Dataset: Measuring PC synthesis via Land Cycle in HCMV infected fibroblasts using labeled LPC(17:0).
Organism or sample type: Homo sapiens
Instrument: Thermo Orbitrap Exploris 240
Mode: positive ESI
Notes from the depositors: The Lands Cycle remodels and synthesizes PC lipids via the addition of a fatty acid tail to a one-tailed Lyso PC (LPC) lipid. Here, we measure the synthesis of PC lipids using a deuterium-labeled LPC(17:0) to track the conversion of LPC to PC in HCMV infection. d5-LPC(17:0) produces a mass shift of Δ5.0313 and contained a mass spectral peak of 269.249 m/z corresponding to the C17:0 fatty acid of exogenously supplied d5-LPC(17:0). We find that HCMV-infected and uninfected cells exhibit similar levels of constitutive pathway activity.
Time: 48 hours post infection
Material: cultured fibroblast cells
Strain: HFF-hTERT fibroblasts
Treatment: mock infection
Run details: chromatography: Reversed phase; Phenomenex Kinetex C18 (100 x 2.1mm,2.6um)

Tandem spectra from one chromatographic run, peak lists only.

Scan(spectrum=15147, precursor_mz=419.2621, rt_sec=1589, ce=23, Mz=np.array([220.2771,183.4712,158.9301,138.3347,114.6540,83.7290,68.3430,64.8273,62.8088,54.8585]), I=np.array([85,93,80,81,100,83,77,80,93,92]))

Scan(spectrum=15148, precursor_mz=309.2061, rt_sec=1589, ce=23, Mz=np.array([309.2040,299.7692,266.7644,260.9519,188.8453,178.9984,67.9752,58.9101]), I=np.array([100,62,74,62,56,69,59,71]))

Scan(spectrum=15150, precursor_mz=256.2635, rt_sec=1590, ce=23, Mz=np.array([256.2633,256.1843]), I=np.array([100,1]))

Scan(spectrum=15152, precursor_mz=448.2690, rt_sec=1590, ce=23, Mz=np.array([343.6898,256.2339,202.0888,120.0969,82.0497]), I=np.array([63,58,100,70,65]))

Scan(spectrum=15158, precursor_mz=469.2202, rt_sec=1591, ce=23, Mz=np.array([469.2198,405.0985,209.1713,108.0793,82.0950,62.9652]), I=np.array([100,8,9,6,8,7]))

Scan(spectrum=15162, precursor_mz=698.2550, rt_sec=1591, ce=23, Mz=np.array([441.2666,369.1213,334.1640,297.8097,295.1033,239.0949,225.0426,221.0839,212.8575,151.8369,144.0960]), I=np.array([27,90,29,30,100,97,52,62,32,28,29]))

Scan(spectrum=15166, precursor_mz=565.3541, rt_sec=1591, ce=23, Mz=np.array([485.3922,435.7120,362.9552,348.2240,323.1425,200.7723,133.0861,111.8494,105.0699,89.0599]), I=np.array([53,57,59,48,54,59,77,49,100,70]))

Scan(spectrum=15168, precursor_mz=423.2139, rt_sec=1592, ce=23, Mz=np.array([423.2140,385.7268,197.2172,89.0597,68.9697]), I=np.array([100,2,2,3,2]))

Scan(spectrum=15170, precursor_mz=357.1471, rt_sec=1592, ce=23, Mz=np.array([357.1470,352.4073,295.9845,196.8819,51.9465]), I=np.array([100,7,8,7,6]))

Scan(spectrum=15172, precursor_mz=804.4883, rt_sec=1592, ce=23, Mz=np.array([373.2158,269.1544,225.1275,133.0859,128.0233,105.0701,89.0599]), I=np.array([93,70,71,100,59,99,96]))

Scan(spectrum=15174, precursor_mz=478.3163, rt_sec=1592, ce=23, Mz=np.array([208.2186,143.8210,107.1428,79.0871]), I=np.array([95,100,97,96]))

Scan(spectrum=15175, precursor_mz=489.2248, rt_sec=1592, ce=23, Mz=np.array([489.2247,482.5667,418.9979,366.4287,349.1582,203.9102,155.0042,100.0651,56.9795]), I=np.array([100,2,2,1,2,1,2,2,1]))

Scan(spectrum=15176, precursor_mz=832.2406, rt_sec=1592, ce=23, Mz=np.array([613.8931,540.0714,489.0525,429.0888,415.0358,359.0284,355.0702,299.0625,281.0507,251.8982,239.0946,225.0441,221.0847,144.9275]), I=np.array([7,6,8,16,14,9,100,27,12,7,17,7,17,7]))

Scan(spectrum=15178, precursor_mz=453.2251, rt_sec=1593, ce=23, Mz=np.array([453.2245,442.1713,379.4453,366.3360,330.7900,208.1745,70.0407,68.9859]), I=np.array([100,8,6,6,7,7,6,6]))

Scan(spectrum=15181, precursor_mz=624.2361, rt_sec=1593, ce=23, Mz=np.array([574.0908,493.0778,393.8929,390.2521,386.7357,369.1221,295.1033,239.0953,221.0843,192.8934,181.0057,124.0849,115.0644,109.0497]), I=np.array([42,40,40,41,40,53,100,75,57,41,40,43,43,41]))

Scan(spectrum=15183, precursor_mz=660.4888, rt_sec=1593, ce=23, Mz=np.array([624.6959,547.9470,451.2110,352.4249,339.3246,177.1122,161.0772,133.8526,133.0860,90.9763,89.0598]), I=np.array([31,33,31,33,42,51,28,29,44,27,100]))

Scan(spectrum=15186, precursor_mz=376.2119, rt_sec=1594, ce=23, Mz=np.array([376.2088,253.2850,132.9353,130.9599]), I=np.array([98,99,100,97]))

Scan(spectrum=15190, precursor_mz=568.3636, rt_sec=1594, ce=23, Mz=np.array([430.3807,393.2810,371.1635,362.8879,247.8743,190.1037,72.9610,66.0136,63.0217]), I=np.array([98,87,96,88,83,93,87,100,97]))

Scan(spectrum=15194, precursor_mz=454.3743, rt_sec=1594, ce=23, Mz=np.array([451.3116,450.7057,334.6960,323.7220,287.9797,232.1936,202.7827,133.9951,117.1471,98.9026,73.0770]), I=np.array([91,100,97,96,85,90,92,95,79,87,89]))

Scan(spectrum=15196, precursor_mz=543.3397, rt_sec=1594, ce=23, Mz=np.array([435.3505,431.2783,133.1378,105.0700,101.1300]), I=np.array([69,74,71,100,75]))

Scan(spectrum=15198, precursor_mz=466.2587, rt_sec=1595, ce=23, Mz=np.array([317.8583,114.9052,64.0711,55.0265,53.0842]), I=np.array([99,92,97,100,89]))

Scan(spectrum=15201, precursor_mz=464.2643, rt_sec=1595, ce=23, Mz=np.array([461.9395,435.7796,277.2274,208.1287,142.9049,62.0357]), I=np.array([79,100,67,76,76,94]))

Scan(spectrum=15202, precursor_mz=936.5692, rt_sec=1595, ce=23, Mz=np.array([822.0638,810.8148,781.5665,719.6090,677.4710,329.9401,284.0887,225.1279,202.0887,133.0859,132.0523]), I=np.array([54,52,48,49,57,47,45,53,100,97,57]))

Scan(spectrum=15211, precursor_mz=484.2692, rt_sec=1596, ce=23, Mz=np.array([484.2749,467.3576,327.1996,229.2156,217.2154,209.1174,177.1118,153.8454,144.0340,133.0859,124.9094,89.0596,82.9453,58.0338]), I=np.array([100,16,9,8,6,6,8,7,7,13,6,9,6,6]))

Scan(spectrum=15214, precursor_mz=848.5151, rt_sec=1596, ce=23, Mz=np.array([574.3630,521.9746,373.2180,331.4092,230.8217,147.0415,133.0858,122.8507,105.0700,95.9778,89.0598]), I=np.array([48,39,70,40,38,48,66,47,46,41,100]))

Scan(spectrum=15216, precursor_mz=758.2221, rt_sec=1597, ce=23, Mz=np.array([503.1073,429.0883,415.0363,359.0286,355.0700,341.0177,299.0616,295.1037,281.0511,239.0951,225.0429,221.0844,167.0556,149.0452]), I=np.array([57,55,39,33,37,7,100,9,26,19,9,17,11,8]))

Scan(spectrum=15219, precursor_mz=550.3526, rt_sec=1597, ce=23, Mz=np.array([377.8721,376.8807,323.0716,225.8470,98.9313,59.0852,59.0209]), I=np.array([100,85,91,84,95,79,95]))

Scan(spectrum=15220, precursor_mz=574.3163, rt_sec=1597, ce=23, Mz=np.array([299.1645,220.0258,170.0577,150.9743,132.8627,121.9060,111.8429,105.0699,89.0600,69.9070]), I=np.array([100,62,60,58,57,62,69,88,68,60]))

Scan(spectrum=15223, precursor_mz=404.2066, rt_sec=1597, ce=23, Mz=np.array([342.9962,182.5001,164.4539,135.7253,98.0033,81.2243,69.3290]), I=np.array([90,92,100,85,97,75,82]))

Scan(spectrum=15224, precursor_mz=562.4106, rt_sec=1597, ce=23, Mz=np.array([490.2831,274.7769,262.1882,258.0177,165.1364,136.9178]), I=np.array([90,93,93,94,98,100]))

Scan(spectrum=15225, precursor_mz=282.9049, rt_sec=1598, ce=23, Mz=np.array([206.8685,142.1886,128.9663]), I=np.array([100,99,93]))

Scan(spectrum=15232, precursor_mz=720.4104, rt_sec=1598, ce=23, Mz=np.array([500.3414,432.3499,289.1225,282.7999,189.9187,145.1095,110.9465]), I=np.array([73,74,100,74,60,86,64]))

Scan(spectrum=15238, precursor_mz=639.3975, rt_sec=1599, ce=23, Mz=np.array([394.0553,317.9295,220.8360,201.2055,190.8106]), I=np.array([93,79,77,78,100]))

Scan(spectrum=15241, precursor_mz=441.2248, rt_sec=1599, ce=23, Mz=np.array([441.2243,89.0597,82.8937,60.9646]), I=np.array([100,2,1,1]))

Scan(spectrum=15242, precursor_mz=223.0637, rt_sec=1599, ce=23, Mz=np.array([223.0639,215.7702,211.0280,202.0656,178.8151,101.8771]), I=np.array([100,5,6,10,7,5]))

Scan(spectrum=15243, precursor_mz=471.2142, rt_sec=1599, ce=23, Mz=np.array([471.2136,411.1275,255.0114,162.9816,139.8912]), I=np.array([100,3,3,3,3]))

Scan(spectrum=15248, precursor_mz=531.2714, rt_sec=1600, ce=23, Mz=np.array([531.2715,207.2445,82.3598,70.2973,56.5306]), I=np.array([100,3,3,3,3]))

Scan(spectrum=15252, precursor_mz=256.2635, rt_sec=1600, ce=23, Mz=np.array([256.2633]), I=np.array([100]))

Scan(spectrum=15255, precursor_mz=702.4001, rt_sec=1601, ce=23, Mz=np.array([528.7267,503.3067,412.1617,353.8225,177.1119,133.0858,89.0597]), I=np.array([33,77,31,33,66,100,75]))

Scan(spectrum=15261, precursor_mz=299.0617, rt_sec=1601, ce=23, Mz=np.array([299.0615,281.0510,225.1268,202.0655,199.0727,178.0833,165.9723,85.0961]), I=np.array([100,32,90,29,21,18,18,18]))

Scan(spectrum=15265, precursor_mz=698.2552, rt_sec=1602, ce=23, Mz=np.array([532.4083,369.1213,295.1034,287.2486,239.0948,225.0423,221.0844,149.0449,131.9435,128.0327,102.1286,101.8797,88.9781]), I=np.array([27,87,100,24,57,30,47,35,27,26,25,27,27]))

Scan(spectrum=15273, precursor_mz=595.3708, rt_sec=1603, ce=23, Mz=np.array([581.7043,408.4182,353.8068,333.9694,191.2260]), I=np.array([100,80,62,62,67]))

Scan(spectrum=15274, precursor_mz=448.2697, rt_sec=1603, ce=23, Mz=np.array([426.9336,417.3701,295.1250,188.0332,70.9638]), I=np.array([100,93,96,89,94]))

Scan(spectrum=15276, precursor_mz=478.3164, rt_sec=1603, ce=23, Mz=np.array([368.1048,289.9344,221.1192,179.2298,60.8938]), I=np.array([100,100,90,94,89]))

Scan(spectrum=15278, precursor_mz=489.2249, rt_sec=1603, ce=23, Mz=np.array([489.2254,418.9986,209.1450,147.8837,126.9092]), I=np.array([100,3,2,2,2]))

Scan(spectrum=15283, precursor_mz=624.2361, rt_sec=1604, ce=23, Mz=np.array([603.8225,570.7542,369.1219,352.6589,316.0888,295.1037,239.0952,221.0837,152.8753,147.0650,140.0152,136.0408]), I=np.array([63,62,88,63,73,75,96,100,60,62,56,54]))

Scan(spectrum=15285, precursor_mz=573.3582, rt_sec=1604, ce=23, Mz=np.array([526.6875,338.0248,332.3965,249.1357,177.1119,133.0858,105.0700,89.0598]), I=np.array([27,28,26,26,27,62,100,75]))

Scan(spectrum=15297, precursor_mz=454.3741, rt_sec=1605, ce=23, Mz=np.array([452.4688,437.3477,297.0404,283.1761,243.2316,210.7651,133.0863,104.8944,90.9259,71.0857]), I=np.array([48,100,46,48,43,40,52,39,39,47]))

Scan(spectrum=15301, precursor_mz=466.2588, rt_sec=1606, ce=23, Mz=np.array([337.9779,257.0261,115.0635,79.9009,68.8988]), I=np.array([91,99,100,97,94]))

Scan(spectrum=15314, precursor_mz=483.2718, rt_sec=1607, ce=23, Mz=np.array([467.3576,366.6932,361.2215,317.1546,299.0789,172.8449,170.9037,133.0859,107.9666,89.0597]), I=np.array([100,34,34,33,39,38,33,37,43,66]))

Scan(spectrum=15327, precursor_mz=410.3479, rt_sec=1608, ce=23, Mz=np.array([360.1240,276.8680,108.8915]), I=np.array([100,93,100]))

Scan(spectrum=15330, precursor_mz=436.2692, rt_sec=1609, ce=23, Mz=np.array([383.2401,324.9978,220.8452,214.1602,177.7882,157.8447]), I=np.array([100,94,89,99,94,98]))

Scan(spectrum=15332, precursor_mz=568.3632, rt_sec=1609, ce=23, Mz=np.array([466.0469,429.1243,390.3009,321.9054,293.1876,216.2640,179.9666,114.1262,109.0277]), I=np.array([100,84,78,88,90,85,82,83,76]))

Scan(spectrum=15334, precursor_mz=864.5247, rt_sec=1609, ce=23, Mz=np.array([743.4380,626.6768,605.9933,421.8800,373.2159,329.1920,202.0887,133.0863,128.8286,112.0356,105.0695]), I=np.array([74,61,52,54,80,74,100,97,49,50,52]))

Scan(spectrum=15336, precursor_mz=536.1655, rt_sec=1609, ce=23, Mz=np.array([503.1101,415.0372,299.0610,281.0509]), I=np.array([51,56,100,26]))

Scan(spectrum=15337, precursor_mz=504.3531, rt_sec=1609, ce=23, Mz=np.array([481.4481,416.0369,301.3302,300.0612,170.9817,75.9798]), I=np.array([85,78,81,100,74,73]))

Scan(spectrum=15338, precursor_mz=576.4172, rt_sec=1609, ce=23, Mz=np.array([390.4714,309.0166,161.1744,115.8979,102.1276]), I=np.array([15,17,16,19,100]))

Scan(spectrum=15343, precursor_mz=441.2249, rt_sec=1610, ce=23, Mz=np.array([441.2243,350.3637,343.4126,305.9354]), I=np.array([100,1,2,1]))

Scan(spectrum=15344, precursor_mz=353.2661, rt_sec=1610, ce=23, Mz=np.array([353.2665,337.6568,281.3265,156.1315,121.8553,94.9003]), I=np.array([100,5,5,5,6,5]))

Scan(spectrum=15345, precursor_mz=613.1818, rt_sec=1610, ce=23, Mz=np.array([358.0685,357.0677,356.0712,156.8873,112.8855,102.9139]), I=np.array([76,99,100,28,26,29]))

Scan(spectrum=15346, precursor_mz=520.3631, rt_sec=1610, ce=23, Mz=np.array([503.1621,477.0135,416.0382,300.0616,299.0613,243.1660,168.9297,156.1595]), I=np.array([69,75,98,76,100,63,71,78]))

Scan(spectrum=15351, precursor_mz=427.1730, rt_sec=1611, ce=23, Mz=np.array([427.1726,382.4672,264.9164,209.7845,155.8902,53.0408]), I=np.array([100,6,5,8,6,6]))

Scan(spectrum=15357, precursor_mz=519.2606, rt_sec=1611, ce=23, Mz=np.array([519.2606,415.0383,394.9223,326.9760,299.0620,113.1314,113.0961,69.0408]), I=np.array([100,6,5,4,11,4,4,4]))

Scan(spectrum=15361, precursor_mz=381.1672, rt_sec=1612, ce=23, Mz=np.array([381.1670,273.8951,219.0652,210.1727,202.1041,198.1297,95.1041]), I=np.array([100,2,2,2,2,1,2]))

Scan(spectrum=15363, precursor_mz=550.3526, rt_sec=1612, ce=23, Mz=np.array([380.1417,380.1074,219.9400,66.0644]), I=np.array([82,99,96,100]))

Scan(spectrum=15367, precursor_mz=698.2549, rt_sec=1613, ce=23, Mz=np.array([534.7866,511.3223,510.1029,372.6541,369.1215,341.4219,335.8058,310.9033,299.0629,295.1034,277.7876,239.0948,221.0843,149.0448]), I=np.array([24,24,23,23,100,25,23,31,33,96,24,74,74,32]))

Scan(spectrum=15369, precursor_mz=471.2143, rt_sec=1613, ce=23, Mz=np.array([471.2144,302.0161,259.9772,191.1381,179.8351,69.9888]), I=np.array([100,6,6,6,5,6]))

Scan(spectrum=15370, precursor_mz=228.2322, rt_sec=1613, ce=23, Mz=np.array([228.2323,166.5948,113.7553,88.7569,65.9660,53.2203]), I=np.array([100,5,4,4,4,5]))

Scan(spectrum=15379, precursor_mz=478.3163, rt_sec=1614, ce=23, Mz=np.array([454.9321,441.5247,238.1812,197.8956,126.9637,87.8663]), I=np.array([92,98,93,100,89,93]))

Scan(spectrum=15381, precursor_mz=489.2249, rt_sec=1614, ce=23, Mz=np.array([489.2254,418.9948,318.2735,255.1416,126.9843]), I=np.array([100,3,2,2,2]))

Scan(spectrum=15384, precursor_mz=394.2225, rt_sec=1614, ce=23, Mz=np.array([261.3397,255.0506,207.9590,198.6022,109.1630,76.5843,74.3136,61.5773,58.0988]), I=np.array([89,82,77,93,78,88,75,89,100]))

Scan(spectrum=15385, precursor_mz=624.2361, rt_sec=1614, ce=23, Mz=np.array([459.4635,395.9109,295.1043,159.8436,118.9387,66.9808]), I=np.array([68,84,100,73,74,72]))

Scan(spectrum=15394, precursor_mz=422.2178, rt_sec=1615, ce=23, Mz=np.array([193.0522,193.0413,191.2249,166.6122,163.3545,124.4239,107.1690,99.3044,81.5970,81.1316,75.8253,72.5373,57.4684,50.4561]), I=np.array([89,79,79,83,69,67,68,77,74,75,100,72,73,72]))

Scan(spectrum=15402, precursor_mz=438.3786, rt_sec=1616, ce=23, Mz=np.array([415.6598,239.1490,216.0481,82.9589,68.0922]), I=np.array([35,100,32,27,35]))

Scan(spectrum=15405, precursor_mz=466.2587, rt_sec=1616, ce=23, Mz=np.array([291.1665,222.9090,111.8722,107.8824,93.8809,77.9238]), I=np.array([95,90,99,92,99,100]))

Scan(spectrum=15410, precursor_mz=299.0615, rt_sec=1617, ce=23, Mz=np.array([299.0614,279.6930,225.1267,199.1027,170.0451,112.8497,70.9860,54.9331]), I=np.array([100,29,91,30,31,33,33,36]))

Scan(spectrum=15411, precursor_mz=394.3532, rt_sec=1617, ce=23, Mz=np.array([394.3515,357.8593,315.0580,295.3407,284.8573,237.1375,209.1172,166.8776,138.1428,130.1643,108.9634,80.0456]), I=np.array([100,47,51,44,40,48,53,43,45,43,44,48]))

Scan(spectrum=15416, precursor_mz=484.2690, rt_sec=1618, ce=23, Mz=np.array([484.2742,467.3581,195.2073,176.9548,175.0915,133.0860,99.8560,88.8806,69.8852]), I=np.array([100,30,12,13,12,25,12,11,11]))

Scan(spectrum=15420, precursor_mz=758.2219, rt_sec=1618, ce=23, Mz=np.array([503.1071,429.0885,415.0365,359.0284,355.0695,341.0191,299.0618,295.1038,281.0507,239.0949,225.0433,221.0844,184.0736,149.0451]), I=np.array([52,52,37,31,39,11,100,8,27,22,10,13,13,10]))

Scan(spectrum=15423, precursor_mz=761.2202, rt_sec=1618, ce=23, Mz=np.array([761.2131,506.1045,505.1071,504.1070,432.0856,431.0891,430.0883,416.0380,356.0728,301.0607,300.0631,299.0625,281.0519,184.0732]), I=np.array([13,16,13,10,14,11,12,14,14,25,15,25,15,100]))

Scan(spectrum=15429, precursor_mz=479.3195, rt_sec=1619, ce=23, Mz=np.array([360.0810,334.7112,292.2516,281.3428,104.0470,75.8750,73.0012]), I=np.array([87,100,87,75,83,87,80]))

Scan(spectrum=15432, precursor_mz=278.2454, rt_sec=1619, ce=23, Mz=np.array([278.2454,232.0922,203.0710,200.2001,149.0225,148.9202,146.1571,64.0361,60.9921]), I=np.array([100,3,4,3,3,3,3,3,3]))

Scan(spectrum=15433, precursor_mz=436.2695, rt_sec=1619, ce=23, Mz=np.array([263.6084,52.2347,51.8149,51.2698]), I=np.array([100,88,94,95]))

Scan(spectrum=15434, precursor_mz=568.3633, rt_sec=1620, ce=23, Mz=np.array([528.5288,476.8796,266.1053,128.0221,116.8727]), I=np.array([90,100,100,88,95]))

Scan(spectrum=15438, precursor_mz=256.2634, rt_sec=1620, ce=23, Mz=np.array([256.2632]), I=np.array([100]))

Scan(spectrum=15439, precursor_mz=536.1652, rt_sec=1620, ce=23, Mz=np.array([503.1066,415.0366,299.0613,281.0517,211.1934,206.2204,172.8619,148.0199,146.8182,101.8731,90.9734]), I=np.array([49,75,100,46,21,21,21,21,21,22,24]))

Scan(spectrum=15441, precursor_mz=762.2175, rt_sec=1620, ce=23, Mz=np.array([714.9753,612.1268,577.5178,505.1075,434.9736,431.0882,374.7708,356.0725,301.0604,205.1997,184.0737]), I=np.array([33,36,51,55,31,43,33,41,51,29,100]))

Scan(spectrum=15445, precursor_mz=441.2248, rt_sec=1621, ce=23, Mz=np.array([441.2246,159.0732,120.9952,108.9242,91.8934,88.0436,54.8969]), I=np.array([100,1,1,1,1,1,1]))

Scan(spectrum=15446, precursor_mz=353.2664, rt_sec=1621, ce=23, Mz=np.array([353.2661,309.9394,286.9118,253.9517,167.8982]), I=np.array([100,2,2,2,2]))

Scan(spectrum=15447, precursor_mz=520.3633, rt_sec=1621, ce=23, Mz=np.array([455.4399,432.1565,360.9756,354.3989,236.1322,186.7749,133.0863,92.9092]), I=np.array([70,78,80,68,100,69,69,71]))

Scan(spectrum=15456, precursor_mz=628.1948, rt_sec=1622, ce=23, Mz=np.array([268.8583,246.5562,167.0847,131.0119,130.2275,106.3862,66.2348]), I=np.array([84,88,79,83,94,100,87]))
